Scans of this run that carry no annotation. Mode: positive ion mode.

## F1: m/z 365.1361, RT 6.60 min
strong (>30%): 365.1362
weak (<5%): 143.9387 243.0980

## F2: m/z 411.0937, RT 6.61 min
strong (>30%): 411.0944
weak (<5%): 60.9264 92.9387 135.0236 145.0435 173.0052 188.8853 276.3315

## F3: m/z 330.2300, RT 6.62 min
strong (>30%): 171.0140 239.1128
medium (5-30%): 95.0160 97.0128 153.0034 155.0196 172.0139 221.1022 223.1189 307.2110
weak (<5%): 64.9780 69.0701 77.0057 81.0701 83.0858 88.0761 96.0156 173.0182 240.1157

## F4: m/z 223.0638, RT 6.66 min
strong (>30%): 223.0637
medium (5-30%): 57.0703 71.0858 79.0544 81.0699 91.0574 95.0854 143.1181 184.1510 185.1460 207.0323 209.0113
weak (<5%): 67.0548 95.0494

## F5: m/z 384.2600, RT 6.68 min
strong (>30%): 365.2478 384.2614
medium (5-30%): 95.0159 366.2512
weak (<5%): 64.9778 70.0335 75.9833 96.9081 112.9004 236.0176

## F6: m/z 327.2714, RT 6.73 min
strong (>30%): 95.0159
medium (5-30%): 77.0056 327.2729
weak (<5%): 69.0703 81.0701 83.0857 95.0856 96.0150 97.1012 109.0316 113.0264 118.0318

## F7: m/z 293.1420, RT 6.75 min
strong (>30%): 211.0271 225.0432 227.0224
medium (5-30%): 228.0231 293.1415
weak (<5%): 81.0706 95.0856 109.1004 129.9427 151.8977 226.0444 227.0439 229.0020

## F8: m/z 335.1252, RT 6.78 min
strong (>30%): 335.1255
medium (5-30%): 69.0450
weak (<5%): 275.1104 295.1678 307.1880

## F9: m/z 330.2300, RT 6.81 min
strong (>30%): 171.0140 239.1129
medium (5-30%): 95.0159 96.0154 97.0128 153.0030 155.0188 172.0144 221.1024 223.1180 307.2120
weak (<5%): 77.0055 79.0024 240.1155

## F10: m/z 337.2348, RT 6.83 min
strong (>30%): 69.0451 125.0209 139.0367 337.2353
medium (5-30%): 80.9479 109.0265 123.0416 137.0575 153.0523 165.0531 179.0676 193.0830 249.1824 299.0612 319.2253
weak (<5%): 59.9911 64.9777 93.0312 222.0478 311.3606

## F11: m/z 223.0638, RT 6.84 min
strong (>30%): 223.0638
medium (5-30%): 91.0575 95.0495 109.1011 207.0339 209.0102
weak (<5%): 95.0854 100.1014

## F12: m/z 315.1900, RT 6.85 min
strong (>30%): 57.0703 95.0159 203.9682 228.1811 245.0974 280.9450

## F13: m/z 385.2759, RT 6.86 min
strong (>30%): 95.0160 136.0428 385.2731
medium (5-30%): 81.0700 109.0314 368.2987
weak (<5%): 51.9177

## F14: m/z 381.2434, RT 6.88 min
strong (>30%): 381.2434
medium (5-30%): 363.2321
weak (<5%): 66.9587 128.0757 129.0478 145.0429 183.0456 186.0808 214.1452

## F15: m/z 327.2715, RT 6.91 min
strong (>30%): 95.0160
medium (5-30%): 77.0056 327.2715
weak (<5%): 69.0702 81.0701 83.0857 95.0855 96.0151 97.1013 109.0316 113.0265

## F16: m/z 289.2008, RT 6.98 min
strong (>30%): 171.0141
medium (5-30%): 90.9767 153.0036 155.0191 172.0141 220.9345 223.1182 239.1133
weak (<5%): 221.1026

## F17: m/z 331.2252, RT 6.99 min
strong (>30%): 171.0140 331.2254
medium (5-30%): 95.0159 97.0128 153.0031 155.0189 172.0141 239.1136 240.1151 307.2117
weak (<5%): 64.9776 109.1019 117.0730 156.0200 173.0114 198.2464 221.1029 223.1191 308.2144

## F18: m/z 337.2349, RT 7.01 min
strong (>30%): 69.0451 125.0210 139.0367 337.2378
medium (5-30%): 64.9778 80.9480 123.0419 179.0688 249.1815
weak (<5%): 109.0262 109.1013 118.1291 165.0525

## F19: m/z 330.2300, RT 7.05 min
strong (>30%): 97.0128 171.0140 239.1132
medium (5-30%): 79.0025 95.0159 96.0152 153.0036 155.0191 172.0142 221.1030 223.1173 307.2109
weak (<5%): 77.0055 240.1143

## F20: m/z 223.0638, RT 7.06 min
strong (>30%): 223.0638
medium (5-30%): 51.0560 52.9714 69.9026 95.0495 95.0860 171.0144

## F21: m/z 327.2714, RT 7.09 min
strong (>30%): 95.0160
medium (5-30%): 77.0056 327.2714
weak (<5%): 69.0702 81.0701 83.0857 95.0855 96.0151 97.1013 109.0316 113.0265 309.2605

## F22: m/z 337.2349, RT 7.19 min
strong (>30%): 69.0451 125.0209 139.0366 337.2336
medium (5-30%): 64.9779 80.9480 93.0368 165.0523 299.0629
weak (<5%): 83.0851 109.1008 123.1169 131.0888 179.0670 279.1815 319.2236

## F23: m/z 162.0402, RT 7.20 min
strong (>30%): 105.0335
medium (5-30%): 70.9421 111.9686 112.9669 121.9580 129.9784 153.0032 155.0189
weak (<5%): 61.0291 105.0696 107.0850 141.0847

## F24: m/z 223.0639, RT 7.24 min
strong (>30%): 223.0641
medium (5-30%): 209.0124
weak (<5%): 95.0859

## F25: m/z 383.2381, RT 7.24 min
strong (>30%): 84.0766 95.0160 95.8810 144.8106 278.8362 315.1902 365.2504

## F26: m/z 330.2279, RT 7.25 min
strong (>30%): 171.0141 239.1131
medium (5-30%): 95.0159 97.0128 153.0036 155.0191 172.0140 221.1026 223.1177 307.2112
weak (<5%): 79.0024 96.0154 289.2011

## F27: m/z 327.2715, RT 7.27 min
strong (>30%): 95.0160
medium (5-30%): 77.0056 327.2714
weak (<5%): 69.0702 81.0701 83.0857 95.0856 96.0151 97.1013 113.0264 117.0366 309.2599

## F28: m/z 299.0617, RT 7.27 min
strong (>30%): 299.0618
medium (5-30%): 57.0703 81.0701 95.0159 283.0294 285.0295
weak (<5%): 67.0544 69.0701 70.9944 73.0473 83.0859 95.0856 166.9903 221.9253 281.0523 282.2769

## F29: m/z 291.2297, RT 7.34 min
strong (>30%): 171.0140 172.0140 173.0106 291.2295
medium (5-30%): 109.1008 153.0028 155.0009 155.9051 156.0180 157.0162 239.1137 240.1158 241.1108 258.2310 269.0578

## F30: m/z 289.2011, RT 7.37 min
strong (>30%): 171.0139
medium (5-30%): 90.9766 153.0034 155.0190 172.0139 239.1131
weak (<5%): 137.0086 220.9348 221.1026 223.1174

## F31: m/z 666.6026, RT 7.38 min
strong (>30%): 171.0140
medium (5-30%): 153.0033 155.0193 391.3057
weak (<5%): 80.0689 172.0143 191.1175 245.7529 247.0386 370.3080 449.0915 579.6852

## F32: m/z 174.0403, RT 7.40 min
strong (>30%): 149.0448 167.0556 169.0347
medium (5-30%): 123.9549 124.0022 150.9654 151.0245 151.9379 168.0565
weak (<5%): 56.8999 89.9005 92.9002 98.9846 118.0652 132.0811 133.9298 149.9401

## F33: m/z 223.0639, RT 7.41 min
strong (>30%): 223.0638
medium (5-30%): 91.0574 171.0148 207.0322
weak (<5%): 73.0473 153.0032 155.0191 209.0117

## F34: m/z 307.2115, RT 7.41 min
strong (>30%): 171.0141
medium (5-30%): 153.0031 155.0193 172.0136 221.1031 223.1190 239.1128 307.2132
weak (<5%): 137.0090 240.1169

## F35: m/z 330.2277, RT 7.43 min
strong (>30%): 171.0140 239.1130
medium (5-30%): 153.0034 155.0190 172.0138 221.1025 223.1182 307.2115
weak (<5%): 137.0082 240.1145 289.2010 308.2136

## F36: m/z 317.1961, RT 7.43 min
strong (>30%): 171.0140 185.0297 317.1963
medium (5-30%): 153.0032 155.0188 167.0191 169.0347 186.0293
weak (<5%): 183.0502 221.1025

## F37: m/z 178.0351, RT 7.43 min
strong (>30%): 155.0192 171.0141
medium (5-30%): 119.0491 153.0032 155.9751 172.0152
weak (<5%): 58.0655 88.0220 91.0545 95.0857 107.0857 137.0088 137.0965 156.0192

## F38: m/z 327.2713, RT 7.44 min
strong (>30%): 95.0159
medium (5-30%): 77.0056 327.2715
weak (<5%): 67.0546 69.0702 81.0700 83.0857 95.0855 96.0149 97.1012 109.1012 113.0263 117.0366 131.0522

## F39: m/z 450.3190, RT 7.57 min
strong (>30%): 360.3249 450.3179
medium (5-30%): 248.0875 361.3247 382.0052
weak (<5%): 170.8686

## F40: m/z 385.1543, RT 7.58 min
strong (>30%): 95.0164 109.0319 273.0279
medium (5-30%): 51.9546 77.0062 101.0361 102.0552 116.9980 143.0142 157.0295 210.9009 367.2649

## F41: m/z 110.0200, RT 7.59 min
strong (>30%): 87.0042
medium (5-30%): 67.0547 77.9990 88.0043 96.0094 97.0097
weak (<5%): 68.9975 72.9373 81.0700 86.0066 90.9476

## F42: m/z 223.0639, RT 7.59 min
strong (>30%): 223.0638
medium (5-30%): 91.0574 207.0323 209.0119
weak (<5%): 73.0470 107.0852

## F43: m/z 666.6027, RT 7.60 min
strong (>30%): 171.0140
medium (5-30%): 153.0036 155.0192 172.0146 391.3067
weak (<5%): 137.0084 392.3083

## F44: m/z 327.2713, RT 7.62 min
strong (>30%): 95.0160 327.2714
medium (5-30%): 77.0056 117.0368 131.0524 145.0681
weak (<5%): 67.0547 69.0703 81.0700 83.0858 95.0857 96.0149 97.1013 113.0265 121.0315 135.0474 317.2499

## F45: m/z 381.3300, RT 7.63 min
strong (>30%): 381.3305
medium (5-30%): 129.0478 145.0435
weak (<5%): 52.0724 81.1023 95.0161 117.9400 196.8533

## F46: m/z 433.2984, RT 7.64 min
strong (>30%): 229.0017 247.0124 433.2993
medium (5-30%): 179.7895 213.0064 214.9862 232.9969 281.1053 283.0849 294.6769 313.3005 323.9231 394.9132 414.2789

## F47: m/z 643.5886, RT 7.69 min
strong (>30%): 155.0190 171.0140
medium (5-30%): 64.0098 68.0919 97.0082 153.0038 228.2435 582.5405

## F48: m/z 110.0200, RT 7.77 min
strong (>30%): 87.0042
medium (5-30%): 67.0547 72.9375 77.9989 88.0044 96.0095 97.0096
weak (<5%): 55.0548 81.0699 90.9479

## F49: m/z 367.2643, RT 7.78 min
strong (>30%): 367.2633
medium (5-30%): 197.0598
weak (<5%): 53.8995 56.9892 58.9880 115.8435 120.0892 134.1012 155.1865 283.0289 300.9171

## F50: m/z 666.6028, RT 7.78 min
strong (>30%): 171.0142
medium (5-30%): 153.0033 155.0192 391.3062
weak (<5%): 137.0087 172.0139 407.3010

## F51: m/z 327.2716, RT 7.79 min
strong (>30%): 95.0160 327.2718
medium (5-30%): 77.0056 81.0701 117.0368 121.0317 131.0524
weak (<5%): 57.0705 67.0546 69.0703 83.0858 95.0858 96.0157 97.1014 109.1013 299.2402 317.2512

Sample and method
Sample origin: Rattus
MS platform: Q Exactive
Preparation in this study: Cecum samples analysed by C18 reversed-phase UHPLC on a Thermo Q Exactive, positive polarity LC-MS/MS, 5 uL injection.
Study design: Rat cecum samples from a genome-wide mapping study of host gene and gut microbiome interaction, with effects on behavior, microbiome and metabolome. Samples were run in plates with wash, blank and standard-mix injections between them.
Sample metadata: material: standard mix; method: C18 reversed-phase UHPLC, Q Exactive, positive mode; run type: standard
Study: SEED - Rat Cecum
Tags: SEED, CMI, rat, cecum
